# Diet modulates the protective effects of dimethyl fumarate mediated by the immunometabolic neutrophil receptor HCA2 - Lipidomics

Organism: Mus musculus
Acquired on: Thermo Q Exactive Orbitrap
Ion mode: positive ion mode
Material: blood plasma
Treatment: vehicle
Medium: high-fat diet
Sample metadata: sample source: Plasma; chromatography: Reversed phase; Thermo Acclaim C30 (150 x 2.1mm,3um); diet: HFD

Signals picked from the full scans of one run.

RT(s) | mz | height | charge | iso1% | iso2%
316 | 991.138 | 3.0e5 | 2 | 110 | -
316 | 990.887 | 2.8e5 | 2 | 113 | -
316 | 575.467 | 2.4e5 | 1 | 38 | -
316 | 1035.164 | 2.2e5 | 2 | 106 | -
316 | 642.211 | 2.2e5 | - | - | -
316 | 1023.655 | 1.7e5 | 2 | 155 | -
316 | 1034.913 | 1.7e5 | - | - | -
316 | 1045.920 | 1.6e5 | 2 | 102 | -
318 | 592.434 | 6.5e5 | 1 | 36 | -
318 | 924.596 | 1.6e5 | - | - | -
319 | 860.668 | 3.6e5 | 1 | 48 | -
319 | 1047.179 | 2.7e5 | - | - | -
319 | 1012.900 | 2.4e5 | - | - | -
321 | 566.418 | 1.2e6 | 1 | 30 | -
321 | 564.439 | 1.0e6 | 1 | 31 | -
321 | 1024.914 | 3.0e5 | 2 | 84 | -
321 | 947.364 | 2.9e5 | - | - | -
321 | 557.457 | 2.2e5 | - | - | -
321 | 588.400 | 2.1e5 | 1 | 38 | -
321 | 990.635 | 2.1e5 | - | - | -
321 | 586.421 | 1.8e5 | - | - | -
322 | 816.642 | 4.4e5 | 1 | 48 | -
322 | 1002.145 | 3.1e5 | - | - | -
322 | 1036.172 | 2.5e5 | 2 | 73 | -
322 | 946.610 | 2.1e5 | - | - | -
322 | 494.361 | 1.8e5 | - | - | -
324 | 538.423 | 2.9e6 | 1 | 31 | 6
324 | 560.405 | 4.3e5 | 1 | 33 | -
324 | 1003.153 | 4.2e5 | - | - | -
324 | 968.874 | 3.4e5 | - | - | -
324 | 1035.920 | 2.8e5 | 2 | 84 | -
324 | 424.321 | 2.8e5 | - | - | -
324 | 913.841 | 1.8e5 | - | - | -
326 | 992.146 | 4.4e5 | 1 | 20 | -
326 | 991.895 | 4.3e5 | - | - | -
326 | 1002.901 | 4.3e5 | 1 | 32 | -
326 | 958.119 | 3.5e5 | - | - | -
326 | 1013.908 | 3.3e5 | 2 | 86 | -
326 | 1025.166 | 3.2e5 | 2 | 62 | -
326 | 980.132 | 3.2e5 | 2 | 109 | -
326 | 969.125 | 3.1e5 | - | - | -
326 | 958.369 | 2.8e5 | - | - | -
326 | 936.357 | 2.4e5 | - | - | -
326 | 1014.661 | 2.0e5 | - | - | -
327 | 772.615 | 5.4e5 | 1 | 46 | -
327 | 903.338 | 1.6e5 | - | - | -
329 | 700.492 | 4.3e5 | 1 | 42 | -
329 | 1003.655 | 2.1e5 | - | - | -
329 | 569.356 | 1.6e5 | 1 | 45 | -
331 | 728.589 | 6.0e5 | 1 | 42 | -
331 | 980.888 | 4.8e5 | 1 | 26 | -
331 | 1014.159 | 4.1e5 | - | - | -
331 | 969.630 | 3.5e5 | 2 | 122 | -
331 | 992.397 | 3.2e5 | - | - | -
331 | 510.452 | 2.7e5 | 1 | 33 | -
331 | 925.099 | 2.6e5 | 2 | 112 | -
331 | 959.629 | 2.2e5 | - | - | -
331 | 914.344 | 2.0e5 | - | - | -
331 | 496.376 | 2.0e5 | - | - | -
332 | 590.455 | 7.5e5 | 1 | 33 | 10
332 | 937.114 | 3.4e5 | - | - | -
332 | 947.113 | 3.2e5 | 2 | 105 | -
332 | 936.106 | 3.0e5 | - | - | -
332 | 946.861 | 3.0e5 | - | - | -
332 | 1003.403 | 3.0e5 | - | - | -
332 | 925.351 | 2.3e5 | - | - | -
332 | 776.233 | 1.8e5 | 1 | 72 | 54
334 | 958.875 | 4.2e5 | 2 | 78 | -
334 | 958.624 | 3.9e5 | 2 | 115 | -
334 | 891.828 | 1.6e5 | 2 | 93 | -
335 | 947.869 | 4.3e5 | - | - | -
335 | 484.436 | 3.2e5 | 1 | 35 | -
335 | 957.867 | 2.8e5 | - | - | -
335 | 992.648 | 2.2e5 | - | - | -
336 | 684.563 | 6.1e5 | 1 | 38 | -
336 | 969.881 | 4.8e5 | 2 | 73 | -
336 | 981.391 | 3.7e5 | - | - | -
336 | 936.609 | 3.2e5 | 1 | 72 | -
336 | 937.365 | 2.8e5 | - | - | -
336 | 914.093 | 2.2e5 | - | - | -
338 | 818.591 | 3.5e5 | 1 | 48 | -
338 | 915.102 | 2.8e5 | - | - | -
339 | 787.360 | 2.5e5 | - | - | -
339 | 903.087 | 1.9e5 | - | - | -
341 | 651.385 | 1.3e6 | 1 | 38 | -
341 | 624.447 | 7.8e5 | 1 | 42 | -
341 | 774.565 | 7.5e5 | 1 | 45 | -
341 | 640.536 | 5.1e5 | 1 | 32 | -
341 | 629.403 | 3.6e5 | 1 | 37 | -
341 | 719.372 | 2.3e5 | - | - | -
341 | 924.848 | 2.2e5 | - | - | -
341 | 902.834 | 1.8e5 | - | - | -
343 | 441.297 | 6.3e5 | 1 | 30 | -
343 | 936.862 | 3.6e5 | - | - | -
343 | 915.352 | 2.1e5 | - | - | -
343 | 972.306 | 1.9e5 | - | - | -
343 | 893.089 | 1.6e5 | - | - | -
344 | 647.513 | 1.7e6 | 1 | 41 | 9
344 | 755.561 | 1.1e6 | 1 | 57 | 19
344 | 669.495 | 8.8e5 | 1 | 39 | -
344 | 760.517 | 8.5e5 | 1 | 48 | -
344 | 796.549 | 4.6e5 | 1 | 51 | -
344 | 480.278 | 4.4e5 | - | - | -
344 | 925.856 | 3.3e5 | 2 | 84 | -
344 | 850.486 | 3.3e5 | - | - | -
344 | 926.108 | 3.1e5 | 2 | 79 | -
344 | 738.534 | 3.1e5 | 1 | 48 | -
344 | 498.289 | 2.8e5 | - | - | -
344 | 918.473 | 2.8e5 | - | - | -
344 | 903.843 | 2.3e5 | 2 | 55 | -
344 | 913.594 | 1.7e5 | - | - | -
347 | 651.401 | 1.9e6 | 1 | 39 | 35
347 | 782.498 | 1.1e6 | 1 | 47 | 15
347 | 597.449 | 5.9e5 | - | - | -
347 | 822.564 | 4.7e5 | - | - | -
347 | 820.548 | 4.6e5 | 1 | 51 | -
347 | 780.554 | 3.6e5 | 1 | 60 | -
347 | 596.510 | 3.4e5 | - | - | -
347 | 948.372 | 3.0e5 | - | - | -
347 | 840.576 | 2.8e5 | 1 | 51 | -
347 | 842.591 | 2.8e5 | 1 | 57 | -
347 | 844.557 | 2.8e5 | - | - | -
347 | 903.591 | 2.4e5 | 2 | 130 | -
347 | 881.830 | 2.3e5 | - | - | -
347 | 877.326 | 2.2e5 | 1 | 65 | -
347 | 888.332 | 2.2e5 | 2 | 58 | -
347 | 892.838 | 2.1e5 | 2 | 57 | -
347 | 794.532 | 2.1e5 | - | - | -
347 | 789.612 | 1.8e5 | - | - | -
347 | 1169.425 | 1.6e5 | 3 | 116 | -
349 | 697.658 | 4.1e6 | 1 | 48 | 11
349 | 321.315 | 2.4e6 | 1 | 21 | -
349 | 772.549 | 7.8e5 | 1 | 49 | -
349 | 816.575 | 4.5e5 | 1 | 53 | -
349 | 303.304 | 4.2e5 | - | - | -
349 | 914.849 | 3.3e5 | - | - | -
349 | 599.465 | 2.8e5 | 1 | 53 | -
349 | 892.080 | 2.5e5 | 2 | 83 | -
349 | 419.315 | 2.3e5 | - | - | -
349 | 915.604 | 2.2e5 | - | - | -
349 | 789.023 | 2.1e5 | - | - | -
349 | 517.344 | 2.0e5 | - | - | -
349 | 309.278 | 2.0e5 | - | - | -
349 | 870.822 | 2.0e5 | - | - | -
349 | 855.062 | 1.9e5 | 2 | 157 | -
349 | 489.395 | 1.9e5 | - | - | -
349 | 910.596 | 1.9e5 | - | - | -
349 | 811.790 | 1.9e5 | - | - | -
349 | 971.970 | 1.9e5 | - | - | -
349 | 866.320 | 1.8e5 | 2 | 71 | -
349 | 877.074 | 1.8e5 | 2 | 111 | -
349 | 881.073 | 1.6e5 | 2 | 116 | -
349 | 986.981 | 1.6e5 | - | - | -
349 | 859.310 | 1.6e5 | 2 | 61 | -
349 | 859.562 | 1.6e5 | - | - | -
349 | 1228.461 | 1.5e5 | - | - | -
352 | 606.449 | 4.5e6 | 1 | 33 | 7
352 | 673.528 | 1.3e6 | 1 | 50 | -
352 | 628.431 | 9.9e5 | 1 | 37 | -
352 | 695.510 | 4.4e5 | 1 | 47 | -
352 | 312.326 | 3.2e5 | - | - | -
352 | 844.307 | 3.1e5 | 1 | 61 | -
352 | 833.300 | 2.7e5 | 2 | 58 | -
352 | 838.560 | 1.9e5 | 1 | 43 | -
352 | 1199.111 | 1.7e5 | - | - | -
352 | 1125.396 | 1.7e5 | - | - | -
352 | 1199.445 | 1.5e5 | - | - | -
353 | 552.483 | 4.0e5 | - | - | -
353 | 493.350 | 2.7e5 | - | - | -
353 | 866.570 | 2.6e5 | - | - | -
353 | 888.585 | 1.9e5 | - | - | -
353 | 870.570 | 1.8e5 | 2 | 62 | -
355 | 990.668 | 7.3e5 | 1 | 63 | 20
355 | 665.496 | 4.7e5 | 1 | 44 | -
355 | 833.551 | 2.9e5 | 2 | 54 | -
355 | 855.313 | 2.7e5 | 1 | 46 | -
355 | 822.797 | 2.0e5 | 2 | 77 | -
357 | 602.416 | 2.0e6 | 1 | 34 | 7
357 | 995.621 | 3.2e5 | 1 | 61 | -
357 | 811.288 | 2.4e5 | 1 | 54 | -
357 | 811.036 | 1.8e5 | - | - | -
357 | 844.809 | 1.8e5 | 2 | 109 | -
358 | 543.342 | 2.0e5 | - | - | -
358 | 844.056 | 1.7e5 | 1 | 75 | -
358 | 1060.695 | 1.7e5 | 3 | 101 | -
358 | 1011.597 | 1.6e5 | 1 | 64 | -
358 | 670.404 | 1.5e5 | - | - | -
359 | 508.458 | 3.0e5 | 1 | 29 | -
359 | 800.030 | 1.7e5 | 1 | 71 | -
359 | 822.043 | 1.7e5 | 1 | 76 | -
361 | 822.294 | 2.9e5 | 1 | 52 | -
361 | 811.538 | 2.7e5 | - | - | -
361 | 800.281 | 2.5e5 | 2 | 75 | -
361 | 726.508 | 1.9e5 | 1 | 45 | -
362 | 789.275 | 2.4e5 | 2 | 61 | -
362 | 778.519 | 1.7e5 | - | - | -
362 | 1032.687 | 1.7e5 | - | - | -
364 | 632.466 | 5.0e5 | 1 | 38 | -
365 | 1231.765 | 3.4e5 | 1 | 77 | 36
365 | 1226.811 | 3.3e5 | 1 | 79 | 40
